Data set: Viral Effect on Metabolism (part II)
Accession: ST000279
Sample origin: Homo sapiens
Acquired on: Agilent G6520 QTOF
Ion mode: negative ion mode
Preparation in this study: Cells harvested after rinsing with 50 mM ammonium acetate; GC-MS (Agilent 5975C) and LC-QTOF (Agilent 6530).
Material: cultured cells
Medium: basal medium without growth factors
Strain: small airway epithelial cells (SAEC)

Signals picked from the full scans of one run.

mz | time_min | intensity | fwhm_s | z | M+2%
208.934 | 6.12 | 1.1e3 | 21 | - | -
307.017 | 6.15 | 1.9e3 | 54 | - | -
334.144 | 6.17 | 2.4e3 | 187 | - | -
984.993 | 6.17 | 1.8e3 | 10 | - | -
255.377 | 6.17 | 1.7e3 | 76 | - | -
882.996 | 6.17 | 1.7e3 | 5 | - | -
727.992 | 6.17 | 1.6e3 | 6 | - | -
265.028 | 6.17 | 1.6e3 | 22 | - | -
336.328 | 6.17 | 1.4e3 | 12 | - | -
239.059 | 6.17 | 1.3e3 | 10 | - | -
178.046 | 6.17 | 1.2e3 | 107 | - | -
325.184 | 6.19 | 2.4e3 | 108 | - | -
307.015 | 6.19 | 2.3e3 | 38 | - | -
183.008 | 6.19 | 1.6e3 | 16 | - | -
254.077 | 6.19 | 1.5e3 | 6 | - | -
157.032 | 6.19 | 1.4e3 | 25 | - | -
285.260 | 6.19 | 1.4e3 | 67 | - | -
473.279 | 6.19 | 1.1e3 | 22 | - | -
365.258 | 6.20 | 1.5e3 | 41 | - | -
265.033 | 6.22 | 1.2e3 | 10 | - | -
250.036 | 6.24 | 1.4e3 | 9 | - | -
233.002 | 6.25 | 2.2e3 | 29 | - | -
344.994 | 6.25 | 1.6e3 | 11 | - | -
254.024 | 6.25 | 1.4e3 | 20 | - | -
221.033 | 6.27 | 1.9e3 | 7 | - | -
289.074 | 6.27 | 1.4e3 | 8 | - | -
608.378 | 6.27 | 1.2e3 | 38 | - | -
263.103 | 6.29 | 1.7e3 | 14 | - | -
210.918 | 6.29 | 1.3e3 | 19 | - | -
135.033 | 6.29 | 1.2e3 | 27 | - | -
369.103 | 6.30 | 1.1e3 | 14 | - | -
194.989 | 6.32 | 1.3e3 | 11 | - | -
145.032 | 6.32 | 1.2e3 | 33 | - | -
969.002 | 6.32 | 1.2e3 | 113 | - | -
261.130 | 6.34 | 1.2e3 | 6 | - | -
176.984 | 6.35 | 1.5e3 | 72 | - | -
258.921 | 6.35 | 1.2e3 | 88 | - | -
210.914 | 6.39 | 1.5e3 | 8 | - | -
239.057 | 6.39 | 1.1e3 | 28 | - | -
297.153 | 6.39 | 1.1e3 | 49 | - | -
415.152 | 6.42 | 1.5e3 | 22 | - | -
343.083 | 6.42 | 1.3e3 | 12 | - | -
129.092 | 6.44 | 2.1e3 | 23 | - | -
194.940 | 6.44 | 1.6e3 | 53 | - | -
132.999 | 6.45 | 1.7e3 | 9 | - | -
418.248 | 6.45 | 1.5e3 | 190 | - | -
137.027 | 6.47 | 1.9e3 | 15 | - | -
459.307 | 6.49 | 1.3e3 | 5 | - | -
301.072 | 6.50 | 2.0e3 | 21 | - | -
494.966 | 6.50 | 1.8e3 | 6 | - | -
267.229 | 6.50 | 1.2e3 | 15 | - | -
212.072 | 6.52 | 1.3e3 | 120 | - | -
289.074 | 6.54 | 1.4e3 | 11 | - | -
462.277 | 6.54 | 1.1e3 | 36 | - | -
354.854 | 6.55 | 1.3e3 | 214 | - | -
391.236 | 6.55 | 1.1e3 | 48 | - | -
255.027 | 6.57 | 2.2e3 | 26 | - | -
608.380 | 6.57 | 1.1e3 | 22 | - | -
352.087 | 6.59 | 1.6e3 | 10 | - | -
341.022 | 6.59 | 1.5e3 | 16 | - | -
112.986 | 6.59 | 1.3e3 | 107 | - | -
317.093 | 6.60 | 1.2e3 | 13 | - | -
263.101 | 6.62 | 1.8e3 | 15 | - | -
273.021 | 6.62 | 1.2e3 | 10 | - | -
254.075 | 6.64 | 1.6e3 | 61 | - | -
261.124 | 6.64 | 1.5e3 | 25 | - | -
210.919 | 6.64 | 1.2e3 | 14 | - | -
475.296 | 6.65 | 1.2e3 | 22 | - | -
307.012 | 6.67 | 1.7e3 | 11 | - | -
272.088 | 6.67 | 1.5e3 | 37 | - | -
195.047 | 6.69 | 1.3e3 | 34 | - | -
208.934 | 6.70 | 1.3e3 | 11 | - | -
419.240 | 6.72 | 1.3e3 | 55 | - | -
459.310 | 6.72 | 1.3e3 | 35 | - | -
276.047 | 6.72 | 1.2e3 | 9 | - | -
407.277 | 6.74 | 1.7e3 | 39 | - | -
344.997 | 6.74 | 1.3e3 | 10 | - | -
250.034 | 6.74 | 1.2e3 | 15 | - | -
459.302 | 6.74 | 1.2e3 | 24 | - | -
127.004 | 6.75 | 1.2e3 | 25 | - | -
443.087 | 6.75 | 1.2e3 | 23 | - | -
235.042 | 6.77 | 1.9e3 | 8 | - | -
254.023 | 6.77 | 1.5e3 | 135 | - | -
339.196 | 6.77 | 1.3e3 | 31 | - | -
275.219 | 6.77 | 1.1e3 | 82 | - | -
228.204 | 6.79 | 1.1e3 | 45 | - | -
233.001 | 6.80 | 2.2e3 | 28 | - | -
265.028 | 6.80 | 1.3e3 | 33 | - | -
381.084 | 6.82 | 1.1e3 | 18 | - | -
457.106 | 6.82 | 1.1e3 | 48 | - | -
174.960 | 6.84 | 1.7e3 | 13 | - | -
239.056 | 6.84 | 1.2e3 | 15 | - | -
475.298 | 6.84 | 1.2e3 | 14 | - | -
289.074 | 6.85 | 1.7e3 | 43 | - | -
447.269 | 6.90 | 1.6e3 | 17 | - | -
369.101 | 6.90 | 1.3e3 | 40 | - | -
157.032 | 6.90 | 1.3e3 | 49 | - | -
339.196 | 6.90 | 1.1e3 | 14 | - | -
289.118 | 6.92 | 1.6e3 | 74 | - | -
183.007 | 6.92 | 1.5e3 | 95 | - | -
195.050 | 6.95 | 1.4e3 | 13 | - | -
285.261 | 6.95 | 1.2e3 | 27 | - | -
365.256 | 6.97 | 1.4e3 | 8 | - | -
473.275 | 6.97 | 1.1e3 | 23 | - | -
194.988 | 6.99 | 1.6e3 | 35 | - | -
287.044 | 6.99 | 1.4e3 | 45 | - | -
235.046 | 7.00 | 2.0e3 | 14 | - | -
194.939 | 7.00 | 1.6e3 | 20 | - | -
352.092 | 7.00 | 1.3e3 | 50 | - | -
449.277 | 7.00 | 1.1e3 | 12 | - | -
475.291 | 7.00 | 1.1e3 | 16 | - | -
273.093 | 7.02 | 1.3e3 | 44 | - | -
267.143 | 7.04 | 1.6e3 | 10 | - | -
234.049 | 7.04 | 1.4e3 | 59 | - | -
171.102 | 7.04 | 1.2e3 | 17 | - | -
156.951 | 7.04 | 1.1e3 | 15 | - | -
461.293 | 7.07 | 1.3e3 | 8 | - | -
305.037 | 7.07 | 1.1e3 | 18 | - | -
307.013 | 7.09 | 2.0e3 | 15 | - | -
145.034 | 7.09 | 1.2e3 | 17 | - | -
263.102 | 7.10 | 1.8e3 | 45 | - | -
344.992 | 7.10 | 1.4e3 | 18 | - | -
473.281 | 7.12 | 1.2e3 | 30 | - | -
250.037 | 7.14 | 1.2e3 | 24 | - | -
265.029 | 7.15 | 1.3e3 | 22 | - | -
267.089 | 7.15 | 1.2e3 | 44 | - | -
235.046 | 7.19 | 1.8e3 | 6 | - | -
361.187 | 7.19 | 1.3e3 | 12 | - | -
257.047 | 7.20 | 1.9e3 | 46 | - | -
449.277 | 7.22 | 1.3e3 | 12 | - | -
365.259 | 7.25 | 1.7e3 | 39 | - | -
461.289 | 7.25 | 1.4e3 | 90 | - | -
443.085 | 7.25 | 1.4e3 | 12 | - | -
244.986 | 7.25 | 1.2e3 | 36 | - | -
267.146 | 7.27 | 1.9e3 | 34 | - | -
171.102 | 7.27 | 1.5e3 | 16 | - | -
285.261 | 7.27 | 1.2e3 | 25 | - | -
287.044 | 7.29 | 1.4e3 | 21 | - | -
210.918 | 7.30 | 1.6e3 | 71 | - | -
339.191 | 7.30 | 1.3e3 | 13 | - | -
161.011 | 7.32 | 1.5e3 | 35 | - | -
178.980 | 7.32 | 1.4e3 | 41 | - | -
304.169 | 7.32 | 1.1e3 | 39 | - | -
347.085 | 7.34 | 1.2e3 | 16 | - | -
235.181 | 7.39 | 2.4e3 | 254 | - | -
447.268 | 7.39 | 1.4e3 | 16 | - | -
272.088 | 7.39 | 1.1e3 | 42 | - | -
365.253 | 7.40 | 1.5e3 | 10 | - | -
295.177 | 7.40 | 1.1e3 | 22 | - | -
235.044 | 7.44 | 1.8e3 | 21 | - | -
344.996 | 7.44 | 1.5e3 | 34 | - | -
530.966 | 7.44 | 1.3e3 | 210 | - | -
250.035 | 7.45 | 1.4e3 | 29 | - | -
369.102 | 7.45 | 1.4e3 | 16 | - | -
134.973 | 7.47 | 1.1e3 | 43 | - | -
291.102 | 7.49 | 2.3e3 | 33 | - | -
145.033 | 7.49 | 1.2e3 | 37 | - | -
176.983 | 7.50 | 1.7e3 | 59 | - | -
125.036 | 7.50 | 1.4e3 | 13 | - | -
377.189 | 7.50 | 1.3e3 | 36 | - | -
265.030 | 7.50 | 1.3e3 | 15 | - | -
449.284 | 7.50 | 1.1e3 | 6 | - | -
443.087 | 7.52 | 1.2e3 | 15 | - | -
255.029 | 7.55 | 1.9e3 | 12 | - | -
277.053 | 7.55 | 1.5e3 | 30 | - | -
156.952 | 7.55 | 1.3e3 | 18 | - | -
462.274 | 7.55 | 1.2e3 | 39 | - | -
706.994 | 7.55 | 1.1e3 | 117 | - | -
258.923 | 7.57 | 1.1e3 | 16 | - | -
248.047 | 7.59 | 2.3e3 | 6 | - | -
307.015 | 7.59 | 1.8e3 | 38 | - | -
273.091 | 7.59 | 1.3e3 | 8 | - | -
269.044 | 7.59 | 1.3e3 | 97 | - | -
352.039 | 7.59 | 1.3e3 | 8 | - | -
337.234 | 7.60 | 2.2e3 | 342 | - | -
475.291 | 7.62 | 1.3e3 | 23 | - | -
185.154 | 7.62 | 1.1e3 | 65 | - | -
196.996 | 7.64 | 2.3e3 | 101 | - | -
233.001 | 7.64 | 2.1e3 | 8 | - | -
263.098 | 7.64 | 1.7e3 | 8 | - | -
171.102 | 7.64 | 1.2e3 | 29 | - | -
339.198 | 7.64 | 1.2e3 | 26 | - | -
228.198 | 7.64 | 1.1e3 | 9 | - | -
234.051 | 7.65 | 1.3e3 | 26 | - | -
125.032 | 7.67 | 1.5e3 | 14 | - | -
239.057 | 7.67 | 1.3e3 | 91 | - | -
125.037 | 7.69 | 1.4e3 | 6 | - | -
369.106 | 7.69 | 1.4e3 | 12 | - | -
344.989 | 7.69 | 1.4e3 | 17 | - | -
285.260 | 7.69 | 1.2e3 | 31 | - | -
423.098 | 7.70 | 1.2e3 | 50 | - | -
178.046 | 7.70 | 1.2e3 | 100 | - | -
473.277 | 7.70 | 1.1e3 | 7 | - | -
248.051 | 7.74 | 2.3e3 | 13 | - | -
361.190 | 7.74 | 1.6e3 | 59 | - | -
461.286 | 7.74 | 1.4e3 | 11 | - | -
261.124 | 7.74 | 1.4e3 | 17 | - | -
473.283 | 7.74 | 1.3e3 | 35 | - | -
443.083 | 7.74 | 1.1e3 | 5 | - | -
263.102 | 7.75 | 1.8e3 | 43 | - | -
